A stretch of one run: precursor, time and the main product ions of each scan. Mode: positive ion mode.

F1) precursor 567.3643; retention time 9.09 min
"565.5704","91"
"565.4178","8"
"565.3870","10"
"547.3974","9"
"545.3082","8"
"442.3539","9"
"328.3454","10"
"327.3354","14"
"322.2335","9"
"311.3145","22"
"310.3093","100"
"309.3256","38"
"300.3116","11"
"299.3020","14"
"282.2805","78"
"281.3028","9"
"266.2500","10"
"264.2612","10"
"231.1632","16"
"230.0997","9"
"223.1960","9"
"123.0921","15"

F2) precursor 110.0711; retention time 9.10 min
"110.0702","100"
"93.0452","10"

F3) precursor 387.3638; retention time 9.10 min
"387.3677","100"
"385.3517","13"
"385.2948","18"
"385.2214","3"
"371.4172","1"
"371.3586","6"
"370.2030","5"
"309.2080","3"
"290.2921","7"
"231.2046","6"
"223.0787","3"
"191.1786","6"
"163.1429","4"
"139.1440","7"
"110.1086","6"
"107.0942","10"
"95.0833","6"
"85.1025","9"
"85.0640","7"

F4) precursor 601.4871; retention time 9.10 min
"601.4836","100"
"599.4404","13"
"586.3870","11"
"555.3867","10"
"543.3809","9"
"531.3951","10"
"473.3681","12"
"442.2505","12"
"393.2939","10"
"364.2260","12"
"363.1479","14"
"283.1440","10"
"267.0918","26"
"249.0728","11"
"213.0087","14"
"206.0139","10"
"198.0161","10"
"197.0455","12"
"179.0002","40"
"135.1161","10"
"123.1141","27"
"120.9956","10"

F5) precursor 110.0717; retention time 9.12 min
"110.0722","100"
"109.0771","14"

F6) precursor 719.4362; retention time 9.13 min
"719.4380","100"
"717.6941","14"
"717.4229","23"
"716.6525","9"
"716.4393","9"
"690.9448","9"
"690.4433","8"
"673.5222","10"
"662.3967","8"
"661.3692","20"
"659.4333","9"
"658.4541","9"
"645.3759","10"
"629.3303","16"
"553.3887","9"
"537.2579","10"
"507.2918","9"
"498.3000","13"
"497.2818","24"
"437.2209","15"
"271.1499","8"
"98.0932","8"

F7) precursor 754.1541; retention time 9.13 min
"754.1590","100"
"752.5728","24"
"735.5078","25"
"715.7128","34"
"696.4926","23"
"693.4258","20"
"673.4340","21"
"523.3909","28"
"513.3911","22"
"504.3503","22"
"472.2021","26"
"468.3635","26"
"458.2802","28"
"373.3343","26"
"373.0876","28"
"328.9527","41"
"309.3199","36"
"309.1949","28"
"256.1452","28"
"251.1414","22"
"199.2020","24"
"101.0993","31"

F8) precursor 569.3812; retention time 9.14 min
"569.3868","100"
"567.4288","16"
"567.3983","31"
"566.5642","14"
"523.2419","7"
"513.3462","6"
"511.3590","7"
"410.3387","9"
"401.1996","13"
"363.2246","8"
"329.1744","8"
"311.3148","8"
"310.3150","9"
"299.2988","8"
"285.1620","6"
"283.2784","6"
"275.2303","7"
"273.1993","10"
"264.2653","7"
"263.1966","6"
"255.1574","13"
"222.2154","7"

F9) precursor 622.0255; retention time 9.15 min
"622.0280","100"
"620.4263","13"
"574.5945","8"
"573.4575","7"
"557.9956","8"
"553.3851","8"
"483.3929","9"
"477.9834","7"
"411.9679","7"
"395.9732","9"
"355.2024","7"
"351.9554","8"
"345.2036","7"
"335.2500","9"
"313.1852","12"
"307.1935","10"
"292.9243","8"
"289.9442","7"
"287.9392","8"
"267.9402","10"
"214.9952","7"
"170.1931","8"

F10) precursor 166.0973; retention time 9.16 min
"166.0990","100"
"138.1001","16"
"124.0888","35"

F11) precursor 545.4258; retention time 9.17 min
"545.4194","100"
"543.3996","12"
"528.5238","8"
"508.3407","8"
"501.3753","7"
"497.3942","8"
"483.4190","9"
"439.2529","9"
"383.3473","8"
"363.2229","14"
"359.2306","13"
"317.2744","9"
"291.1930","11"
"275.1761","9"
"217.1234","8"
"183.2122","19"
"177.0250","12"
"169.1928","8"
"159.1135","9"
"127.0320","7"
"120.9967","9"
"105.0005","43"

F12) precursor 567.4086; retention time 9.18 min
"567.4060","100"
"565.6225","7"
"565.5593","51"
"565.4724","10"
"565.4243","9"
"565.3690","14"
"547.5400","8"
"507.4029","6"
"328.1998","7"
"327.3405","14"
"327.1957","8"
"313.1793","17"
"311.3087","8"
"310.3100","38"
"309.2867","6"
"300.3333","10"
"299.3488","6"
"283.2767","8"
"282.2733","27"
"271.2522","8"
"255.1554","17"
"122.9934","8"

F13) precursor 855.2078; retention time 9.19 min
"855.2027","100"
"520.1356","16"
"448.1069","11"
"447.1133","11"
"446.1206","16"
"445.1185","15"
"431.0898","14"
"429.0774","15"
"373.0960","22"
"372.1080","19"
"360.0382","20"
"357.0705","27"
"356.0702","27"
"355.0722","19"
"341.0240","12"
"300.0599","17"
"283.0516","14"
"281.0500","19"
"243.0809","12"
"231.1587","13"
"175.1358","12"
"129.0933","15"

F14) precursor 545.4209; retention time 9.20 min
"545.4202","100"
"543.4092","35"
"542.6177","26"
"529.4873","30"
"527.4807","24"
"499.4302","36"
"483.4304","25"
"429.2364","25"
"406.3622","25"
"363.2315","30"
"283.2192","22"
"275.2442","32"
"238.1153","26"
"217.1946","27"
"183.2121","26"
"183.1760","30"
"167.1446","26"
"138.1254","23"
"125.0059","28"
"104.9978","47"
"98.0593","28"
"97.1023","41"

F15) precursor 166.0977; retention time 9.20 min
"166.0967","100"
"149.0671","6"

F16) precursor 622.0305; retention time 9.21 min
"622.0317","100"
"620.4461","8"
"620.3940","5"
"620.3456","5"
"619.1176","5"
"602.5035","5"
"602.0353","4"
"558.0034","7"
"553.3871","6"
"540.0356","5"
"409.1994","7"
"393.9001","5"
"353.9579","7"
"336.2643","5"
"331.9463","5"
"313.1963","5"
"301.0058","5"
"298.1033","6"
"290.9256","10"
"287.9519","5"
"227.9237","5"
"94.0690","7"

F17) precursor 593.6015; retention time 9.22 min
"593.6025","100"
"591.6074","10"
"591.5506","7"
"591.4708","11"
"590.5377","11"
"590.4180","7"
"576.5695","7"
"572.8679","7"
"475.2953","8"
"465.3495","5"
"404.2205","7"
"356.0690","6"
"342.1119","6"
"338.3363","14"
"328.3345","5"
"327.3379","25"
"311.3147","41"
"310.3084","71"
"309.3236","26"
"270.9894","8"
"223.2044","9"
"115.1117","10"

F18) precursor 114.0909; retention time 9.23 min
"114.5904","3"
"114.0890","100"
"113.0899","11"
"113.0714","11"

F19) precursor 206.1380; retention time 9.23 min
"206.1367","100"
"189.1273","12"
"188.1257","25"
"188.0855","14"
"178.0952","12"
"131.0684","9"
"127.0230","4"
"124.0844","11"
"77.0779","9"

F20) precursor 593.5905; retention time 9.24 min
"591.5378","10"
"591.4221","16"
"573.9874","8"
"550.9802","6"
"529.3790","13"
"511.2933","6"
"509.4263","10"
"408.2157","8"
"407.1555","14"
"338.3334","10"
"328.3290","10"
"327.3347","58"
"312.3122","13"
"311.3190","60"
"310.3101","100"
"309.3267","24"
"297.0870","10"
"238.9590","7"
"225.0390","6"
"158.0169","12"
"149.0592","8"
"111.1181","26"

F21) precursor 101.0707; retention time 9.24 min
"101.1433","2"
"101.0689","100"
"100.0758","17"

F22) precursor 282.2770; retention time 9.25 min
"282.2767","100"
"265.2504","5"
"263.2466","7"
"241.2526","8"
"240.2659","15"
"202.0431","6"
"185.0757","8"
"184.2060","9"
"165.1595","6"
"97.1008","7"
"97.0689","7"

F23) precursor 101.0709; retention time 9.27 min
"101.1965","5"
"101.1318","7"
"101.1018","12"
"101.0697","100"

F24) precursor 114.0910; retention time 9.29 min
"114.1116","17"
"114.0902","100"
"113.1019","13"
"113.0528","9"

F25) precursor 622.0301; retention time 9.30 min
"622.0269","100"
"618.6002","8"
"607.3843","14"
"588.9593","7"
"558.0135","6"
"540.0133","12"
"496.2846","6"
"477.9908","6"
"439.1980","6"
"405.3376","8"
"395.9646","7"
"393.9682","12"
"393.3284","6"
"290.9369","6"
"287.9450","6"
"285.9526","7"
"274.9326","6"
"269.9331","5"
"268.3015","7"
"242.0202","6"
"229.9235","7"
"185.9740","8"

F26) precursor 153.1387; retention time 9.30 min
"153.1369","100"
"125.0666","9"

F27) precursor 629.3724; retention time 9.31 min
"629.3671","100"
"627.6007","4"
"627.5439","30"
"627.4994","20"
"627.4653","19"
"627.4510","14"
"626.5167","11"
"584.4246","19"
"576.4929","18"
"573.3641","11"
"571.4465","14"
"563.9966","6"
"555.3616","17"
"527.3748","23"
"461.4305","10"
"432.9182","11"
"374.2607","17"
"364.1689","23"
"355.0570","13"
"275.0963","19"
"237.0784","15"
"227.1821","9"

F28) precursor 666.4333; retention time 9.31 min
"664.6111","15"
"643.6092","23"
"629.3629","30"
"609.4220","25"
"608.3947","50"
"607.3869","100"
"601.3831","14"
"601.3549","14"
"551.3286","28"
"496.2732","16"
"495.2599","24"
"440.1996","15"
"439.2028","31"
"391.3088","14"
"383.1381","50"
"328.0833","11"
"327.0726","45"
"310.2860","11"
"281.0512","12"
"177.1243","13"
"101.0705","12"
"94.0594","11"

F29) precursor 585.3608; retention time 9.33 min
"585.3604","100"
"583.4576","6"
"582.4585","3"
"565.5422","2"
"527.3669","4"
"483.4643","2"
"415.2412","3"
"399.1886","2"
"348.1524","2"
"347.1537","5"
"346.1550","5"
"345.1552","44"
"321.1947","2"
"315.1718","3"
"314.1831","8"
"313.1847","34"
"312.1686","4"
"295.1714","3"
"283.2873","2"
"263.1961","5"
"211.2024","2"
"99.0788","2"

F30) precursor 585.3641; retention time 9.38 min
"585.3594","100"
"583.4427","10"
"582.4449","10"
"530.3691","7"
"527.2643","5"
"514.4601","5"
"507.4079","5"
"475.3137","5"
"474.3061","11"
"474.2654","6"
"442.2612","7"
"362.1927","12"
"346.1534","5"
"345.1493","14"
"325.1941","5"
"313.1744","36"
"300.2993","5"
"264.2044","10"
"261.1485","5"
"157.1195","5"
"135.1179","8"
"122.9968","7"

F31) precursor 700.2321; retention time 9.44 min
"646.3657","20"
"645.3670","46"
"447.1192","39"
"445.1190","45"
"429.0882","13"
"373.0979","21"
"372.1060","21"
"371.0991","100"
"357.0706","30"
"356.0739","41"
"355.0695","83"
"299.0633","37"
"297.0784","30"
"285.0038","24"
"282.0492","22"
"281.0533","51"
"266.9981","49"
"239.1128","13"
"225.0387","17"
"224.0680","14"
"223.0656","21"
"207.0329","19"

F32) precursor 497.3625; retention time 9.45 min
"495.4470","16"
"481.4193","51"
"479.9989","16"
"477.3947","20"
"476.3925","68"
"449.4051","50"
"255.2239","92"
"253.2651","87"
"239.1065","46"
"165.1624","100"
"125.1314","70"

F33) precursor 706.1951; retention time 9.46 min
"704.5325","57"
"669.4512","50"
"648.4733","78"
"647.4644","56"
"647.3655","58"
"603.4187","52"
"583.4235","63"
"531.3965","75"
"520.2410","60"
"469.2876","46"
"453.3592","46"
"451.1044","50"
"441.3221","53"
"432.0786","54"
"430.0886","53"
"380.1121","80"
"345.0133","63"
"301.0679","50"
"277.2039","54"
"270.9897","100"
"200.0311","53"
"124.0869","48"

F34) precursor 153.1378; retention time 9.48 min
"153.1373","100"
"112.0882","18"

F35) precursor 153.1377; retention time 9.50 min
"153.1363","100"
"109.0745","12"

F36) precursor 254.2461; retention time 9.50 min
"254.2478","100"
"252.2288","13"
"238.0947","13"
"237.2081","26"
"212.2331","29"
"196.0908","17"
"163.1417","22"
"139.1501","18"
"87.0922","5"

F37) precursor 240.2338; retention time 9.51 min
"240.2346","100"
"224.0881","4"
"199.2228","9"
"198.2196","12"
"141.0925","13"

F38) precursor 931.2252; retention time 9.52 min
"931.2325","74"
"929.6288","13"
"929.2257","100"
"928.7565","8"
"928.6060","7"
"928.2619","7"
"927.6586","8"
"911.7097","6"
"879.6015","6"
"856.6093","5"
"803.4702","5"
"679.4816","7"
"447.1062","6"
"433.0808","5"
"372.0946","7"
"357.0698","6"
"356.0656","12"
"343.0114","6"
"297.0819","6"
"282.0570","7"
"269.0018","7"
"238.9879","6"

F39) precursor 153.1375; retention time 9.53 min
"153.1380","100"
"153.1066","18"
"153.0791","11"
"152.1215","8"
"152.0801","45"

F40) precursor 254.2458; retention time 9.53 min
"254.2478","100"
"195.2086","17"
"184.0174","17"
"181.1566","17"
"151.1101","14"
"142.0914","5"

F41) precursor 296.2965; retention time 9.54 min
"280.2507","29"
"268.2395","63"
"263.2341","45"
"254.2760","100"
"190.1348","44"
"176.1174","45"
"166.1734","31"
"128.1397","73"
"98.0653","8"

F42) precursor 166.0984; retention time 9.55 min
"166.0954","100"
"150.0636","18"
"125.0814","9"
"124.0867","38"

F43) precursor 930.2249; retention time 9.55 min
"927.2558","50"
"926.7500","30"
"678.4879","26"
"447.1125","27"
"431.0838","32"
"430.0788","35"
"386.1613","33"
"374.1025","35"
"373.0902","47"
"359.0638","29"
"359.0253","51"
"357.0733","100"
"356.0769","52"
"300.0609","48"
"299.0726","29"
"297.0799","39"
"268.9796","26"
"265.1711","37"
"253.2012","25"
"252.9771","27"
"239.0108","41"
"224.0583","51"

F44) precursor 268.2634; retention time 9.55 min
"226.2460","33"
"224.1181","29"
"207.2050","32"
"141.0605","35"
"125.1318","100"
"109.0990","39"
"97.1017","41"

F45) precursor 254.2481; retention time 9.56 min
"254.2446","100"
"217.1123","3"
"212.2715","21"
"212.2362","4"
"195.2145","16"
"195.1373","12"
"142.1245","13"
"139.1408","17"
"116.0826","24"
"111.1140","19"

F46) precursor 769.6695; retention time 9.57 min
"769.6685","100"
"767.7879","6"
"767.7520","2"
"767.3088","3"
"764.0298","6"
"653.3901","7"
"643.5312","8"
"435.2866","10"
"417.2715","6"
"330.1740","7"
"329.1798","10"
"263.0984","8"
"231.1601","7"
"213.2658","2"
"197.0085","18"
"194.9959","10"
"181.0014","3"
"179.9993","9"
"179.0009","32"
"164.9844","14"

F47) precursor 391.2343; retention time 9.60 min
"389.4037","14"
"389.2420","35"
"388.8438","13"
"377.2120","26"
"359.1991","40"
"345.2018","17"
"283.1464","84"
"207.1017","77"
"177.0884","100"

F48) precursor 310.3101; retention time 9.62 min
"268.2931","100"
"251.2665","27"
"246.0958","33"
"240.1976","55"
"235.1682","61"
"139.1476","78"

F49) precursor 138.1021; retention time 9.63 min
"138.1048","100"
"137.1059","39"
"137.0781","33"

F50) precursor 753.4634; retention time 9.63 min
"753.4584","100"
"751.4801","8"
"738.4633","3"
"735.6369","7"
"719.4876","8"
"585.2975","11"
"486.3354","11"
"457.1829","6"
"123.1049","15"
"101.0728","7"

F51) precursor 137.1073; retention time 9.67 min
"137.1106","100"
"109.0756","26"

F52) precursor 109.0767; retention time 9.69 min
"109.0751","100"
"98.9521","4"

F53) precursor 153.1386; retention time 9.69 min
"153.1370","100"
"113.0964","14"

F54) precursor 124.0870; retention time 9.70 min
"124.0860","100"
"107.0589","2"

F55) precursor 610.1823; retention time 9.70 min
"610.1846","76"
"418.9928","13"
"415.0371","14"
"402.9936","8"
"401.9838","13"
"400.9768","33"
"358.0639","11"
"357.0663","16"
"356.0751","23"
"355.0717","100"
"300.0640","9"
"299.0591","8"
"285.0107","11"
"281.0504","30"
"267.9977","9"
"266.9944","28"
"265.0121","8"
"251.1904","10"
"250.9695","9"
"221.0817","14"
"207.0387","10"
"148.0661","9"

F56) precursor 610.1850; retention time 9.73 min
"610.1786","100"
"577.1080","9"
"501.5006","6"
"499.2862","9"
"415.0233","11"
"400.9868","7"
"384.9512","6"
"373.0814","7"
"371.0902","7"
"357.0619","22"
"356.1005","7"
"356.0662","24"
"355.0679","55"
"344.9765","9"
"322.0724","6"
"299.0576","15"
"285.0092","17"
"268.9781","15"
"240.0828","9"
"239.0878","19"
"195.2177","9"
"158.1492","10"

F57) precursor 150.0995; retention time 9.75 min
"109.0710","100"
"91.0564","52"

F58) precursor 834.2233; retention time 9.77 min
"834.2181","100"
"832.0605","14"
"447.1168","16"
"445.1224","16"
"429.0938","16"
"373.0945","18"
"372.0978","16"
"371.1049","17"
"360.0246","20"
"359.0259","29"
"356.0717","40"
"355.0643","52"
"341.0146","13"
"299.0610","43"
"298.0845","17"
"297.1443","13"
"285.0078","13"
"282.0475","14"
"281.0470","28"
"266.9973","44"
"265.0113","13"
"223.0649","43"

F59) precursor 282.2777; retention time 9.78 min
"282.2766","100"
"241.2680","22"
"230.1594","34"
"222.2284","27"
"95.0851","15"

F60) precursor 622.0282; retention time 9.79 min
"622.0287","100"
"620.4323","5"
"580.9775","5"
"562.5140","12"
"558.0250","15"
"539.9894","7"
"515.4946","10"
"509.3951","10"
"477.9961","10"
"475.9838","11"
"471.4492","12"
"457.9688","11"
"375.0097","17"
"320.1107","17"
"305.9564","11"
"289.9496","10"
"270.9221","7"
"245.9421","10"
"188.0068","10"
"166.1051","10"
"151.1476","10"
"101.0685","8"

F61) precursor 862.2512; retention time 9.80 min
"862.2510","100"
"852.6753","8"
"850.2870","6"
"842.6446","6"
"822.8812","13"
"703.4216","14"
"531.4327","6"
"527.5142","6"
"524.1195","8"
"507.1261","6"
"503.3186","8"
"496.2635","12"
"415.0355","7"
"400.9785","9"
"389.2523","8"
"356.1211","9"
"341.0157","9"
"285.0104","10"
"266.9991","17"
"252.9759","7"
"197.1128","12"
"115.1114","9"

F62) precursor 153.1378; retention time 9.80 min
"153.1383","100"
"125.0818","8"

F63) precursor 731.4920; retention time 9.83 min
"731.4874","16"
"728.4651","5"
"713.4373","3"
"689.4584","5"
"688.4413","39"
"687.5551","3"
"687.4420","100"
"687.3090","3"
"686.4350","55"
"664.4579","4"
"663.4528","5"
"648.4254","3"
"648.3105","3"
"607.3978","5"
"551.3438","4"
"536.2839","3"
"497.2093","4"
"495.2643","6"
"439.1985","3"
"383.1464","10"
"380.1444","3"
"101.0614","4"

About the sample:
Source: Homo sapiens
Instrument: maXis
Preparation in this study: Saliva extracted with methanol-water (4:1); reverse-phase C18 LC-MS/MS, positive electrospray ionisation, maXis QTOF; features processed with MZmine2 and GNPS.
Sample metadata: dentition stage: Mixed; material: saliva; clinical group: healthy, caries free; method: C18 reverse phase, ESI positive, maXis; extract: methanol-water (4:1)
Study: Children Saliva
Accession: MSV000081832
